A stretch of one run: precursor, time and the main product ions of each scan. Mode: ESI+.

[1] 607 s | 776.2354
{"peaks": {"73.0460": 6, "149.0431": 18, "167.0553": 13, "223.0600": 41, "224.0573": 7, "225.0443": 11, "281.0493": 12, "282.0547": 6, "285.0089": 26, "297.0784": 11, "299.0604": 49, "300.0628": 13, "341.0182": 15, "355.0695": 100, "356.0684": 41, "357.0679": 20, "358.0700": 12, "359.0269": 40, "360.0271": 8, "361.0279": 13, "371.1005": 35, "372.0998": 9, "373.1011": 7, "416.0355": 8, "429.0878": 23, "430.0838": 9, "445.1207": 11, "503.1042": 9}}

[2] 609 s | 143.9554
{"peaks": {"62.9291": 48, "64.9270": 9, "103.9545": 4, "121.9643": 100, "123.9630": 16, "131.9593": 58, "133.9568": 8}}

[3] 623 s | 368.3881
{"peaks": {"102.0867": 2, "368.3888": 100}}

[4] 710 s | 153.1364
{"peaks": {"96.0800": 10, "98.0814": 4, "116.0569": 4, "125.1057": 12, "137.1035": 4, "153.1367": 100}}

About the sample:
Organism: Mus musculus
Mass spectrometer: impact
Study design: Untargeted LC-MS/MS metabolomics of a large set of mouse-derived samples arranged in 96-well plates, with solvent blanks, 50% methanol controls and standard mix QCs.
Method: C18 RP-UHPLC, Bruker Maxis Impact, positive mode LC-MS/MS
